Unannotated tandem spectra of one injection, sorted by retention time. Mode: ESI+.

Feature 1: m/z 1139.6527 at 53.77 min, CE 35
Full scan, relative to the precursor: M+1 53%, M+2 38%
1122.6077;24
1121.5652;39
1083.7223;4
1082.5929;60
1081.6016;100
1079.6008;6

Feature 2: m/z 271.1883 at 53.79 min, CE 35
259.0345;12
250.9942;9
244.1981;25
242.0311;100
229.9338;69
228.9203;36
215.1752;6
213.0558;5
206.1037;48
203.9995;20
178.1680;6
175.9192;7
167.9867;13
167.0345;14
154.1004;5
123.1591;21
121.0863;5
119.0278;11

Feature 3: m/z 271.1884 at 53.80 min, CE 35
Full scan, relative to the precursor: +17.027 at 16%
243.9688;7
242.9069;13
242.1570;100
230.9753;10
230.1026;25
229.0836;8
227.1252;14
207.0478;8
206.0491;31
204.0357;81
178.0313;5
168.0347;5

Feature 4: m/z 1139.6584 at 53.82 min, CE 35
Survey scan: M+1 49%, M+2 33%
1122.6278;27
1121.6082;48
1082.5485;70
1081.6567;100
1081.0167;16
1079.6559;8
1010.5808;4

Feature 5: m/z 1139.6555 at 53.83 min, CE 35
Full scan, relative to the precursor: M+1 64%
1122.6161;29
1121.5668;40
1082.6178;64
1081.5702;100
1080.8779;8
1079.5377;6
1010.5870;4

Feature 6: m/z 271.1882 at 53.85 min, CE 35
242.0369;100
230.9919;39
229.9962;29
228.8328;8
228.1521;5
217.1680;5
215.2168;6
213.2488;9
205.9844;12
205.1564;7
204.1171;14
168.1491;7
167.0794;13
158.9737;7
153.9187;4
121.0151;4

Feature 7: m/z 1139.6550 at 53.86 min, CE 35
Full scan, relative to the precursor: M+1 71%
1122.5715;25
1121.6058;41
1082.6252;56
1081.6031;100
1079.6232;7
1010.5764;5

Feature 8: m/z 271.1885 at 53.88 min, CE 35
253.3125;55
251.3109;22
248.9679;14
247.9830;6
243.9523;59
241.9100;100
230.0961;21
205.9869;38
205.1476;12
204.0280;93
202.9990;9
198.8851;8
178.2284;7
175.8101;10
166.0932;13
152.1434;6
141.1636;7

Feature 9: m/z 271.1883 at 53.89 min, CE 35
252.1827;9
244.0985;7
242.0065;100
230.8901;19
230.0650;55
229.1961;24
227.0803;11
226.0382;10
206.0789;8
204.0791;17
203.1732;6
202.2219;11
163.2032;20
135.0354;7

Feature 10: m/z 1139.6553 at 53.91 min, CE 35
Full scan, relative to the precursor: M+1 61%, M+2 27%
1122.6462;23
1121.6338;36
1083.6323;4
1082.6240;58
1081.5706;100
1079.6705;6
1010.5867;5

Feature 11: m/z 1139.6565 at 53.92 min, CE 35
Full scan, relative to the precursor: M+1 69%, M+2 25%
1122.5946;23
1121.6326;33
1082.6041;55
1081.5214;100
1079.6915;6
1010.5204;4

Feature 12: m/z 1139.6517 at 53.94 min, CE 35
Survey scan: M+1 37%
1122.6171;26
1121.6829;33
1121.0645;5
1082.6543;59
1081.6497;100
1080.9883;11
1079.8075;5

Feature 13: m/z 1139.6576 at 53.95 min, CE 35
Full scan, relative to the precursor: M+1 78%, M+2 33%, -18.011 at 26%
1122.6399;24
1121.6418;36
1083.7258;6
1082.6591;54
1081.5608;100
1079.6849;5

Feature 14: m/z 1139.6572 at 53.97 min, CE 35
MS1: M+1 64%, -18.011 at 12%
1122.6403;24
1121.7133;34
1082.6317;57
1081.6180;100
1079.7388;4

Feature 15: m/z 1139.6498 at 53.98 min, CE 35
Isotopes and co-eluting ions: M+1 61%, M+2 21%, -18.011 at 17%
1122.6190;22
1121.6086;37
1082.6378;47
1081.5682;100
1079.6569;7
1010.6843;4

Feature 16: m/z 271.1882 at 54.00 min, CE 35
244.8485;4
242.8703;14
242.1333;100
241.0913;12
235.1326;4
230.9327;20
229.9755;29
226.9344;4
225.1380;11
210.8932;11
206.0888;22
204.0484;52
199.0445;8
178.0772;9
169.1317;9
115.0281;7

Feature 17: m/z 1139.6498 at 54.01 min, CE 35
1122.6177;27
1121.6992;39
1121.0505;5
1111.7096;4
1083.7172;6
1082.6360;64
1081.6738;100
1081.0375;14
1079.7981;7
1010.5026;5

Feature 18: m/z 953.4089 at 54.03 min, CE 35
936.4874;14
935.3134;72
934.3624;31
933.3881;47
925.3823;21
924.5599;14
919.4164;13
918.3315;13
917.2756;100
916.6566;38
915.6102;22
907.1102;32
906.2474;26
905.0881;25
683.3157;18
673.3613;14
627.3380;23
565.3580;31

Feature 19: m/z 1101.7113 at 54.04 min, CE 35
1084.7078;11
1083.5558;31
1044.5413;9
1043.3427;31
892.2091;13
834.2656;6
745.3804;4
666.2632;29
665.2631;100
648.2890;7
647.2148;17
632.4211;5
607.2776;10
504.2954;5
486.2249;11
485.2477;9

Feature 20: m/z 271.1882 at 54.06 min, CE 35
253.1150;7
249.0214;4
248.1653;9
241.9917;100
234.9130;5
230.0309;12
226.9543;5
206.2138;18
204.0380;38
168.0712;9

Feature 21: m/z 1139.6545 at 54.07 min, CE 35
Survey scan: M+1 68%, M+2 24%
1122.5887;32
1121.5742;41
1083.6979;9
1082.5610;62
1081.5692;100
1080.7861;8
1079.5847;6
1053.5161;4

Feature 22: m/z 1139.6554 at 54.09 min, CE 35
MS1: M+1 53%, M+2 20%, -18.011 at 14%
1122.6171;21
1121.5835;36
1083.6080;5
1082.5809;53
1081.5696;100
1079.6112;5

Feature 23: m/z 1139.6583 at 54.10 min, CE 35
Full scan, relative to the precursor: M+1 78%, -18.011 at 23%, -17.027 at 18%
1122.6344;25
1121.6443;36
1082.5867;63
1081.5503;100
1079.6042;6

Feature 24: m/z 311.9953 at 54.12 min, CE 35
284.9739;10
283.9810;98
283.0129;36
281.9659;56
269.9434;50
269.0132;21
267.8530;22
248.0003;31
247.0912;43
246.0869;100
245.0778;15
244.0841;20
211.0282;10
210.0922;11
209.0297;14
206.0686;10
204.0387;31
176.9758;14

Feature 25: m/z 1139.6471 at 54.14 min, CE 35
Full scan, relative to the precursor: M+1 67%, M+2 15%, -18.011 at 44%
1122.6260;23
1121.6257;36
1083.6082;6
1082.6334;55
1081.6317;100
1080.9642;10
1079.6991;6
1010.4763;4

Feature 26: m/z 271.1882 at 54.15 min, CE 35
251.1590;10
246.8802;6
244.0348;21
241.8936;100
231.0836;14
230.1035;9
206.0500;12
204.0353;54
168.9984;5
166.1751;8

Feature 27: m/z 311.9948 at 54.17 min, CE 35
285.0443;11
284.0305;100
283.0381;42
282.0212;45
269.9568;64
268.9698;19
267.9133;18
248.0268;34
247.0465;45
246.0330;93
245.1111;19
244.0685;17
211.0643;10
210.0390;11
209.0983;10
205.9640;13
204.0084;36
177.1044;9

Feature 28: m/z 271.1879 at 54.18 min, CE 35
253.1563;8
243.1152;32
242.0607;100
236.0200;12
230.9638;7
229.9391;17
228.0094;8
212.9518;15
207.1588;6
204.0654;40
176.0739;38
168.0920;39

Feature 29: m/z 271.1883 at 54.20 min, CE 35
254.8850;9
252.9452;11
241.9962;100
239.9724;11
234.0537;16
231.0235;45
229.9328;60
228.8994;63
227.1820;14
224.9439;12
206.0195;35
204.0827;20
200.8911;9
169.1384;41
166.1811;16
138.0664;9
134.9464;10
133.0812;14

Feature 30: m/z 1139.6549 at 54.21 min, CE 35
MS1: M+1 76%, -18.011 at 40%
1122.5798;26
1121.6401;33
1120.8114;5
1083.5902;6
1082.5627;61
1081.6096;100
1080.9039;10
1079.6519;6
1010.5288;5

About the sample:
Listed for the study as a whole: Arabidopsis thaliana, blank sample
Acquired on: LTQ-FT (Thermo Fisher Scientific)
This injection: genotype: wild-type; organism: Arabidopsis thaliana; tissue: leaf
Project: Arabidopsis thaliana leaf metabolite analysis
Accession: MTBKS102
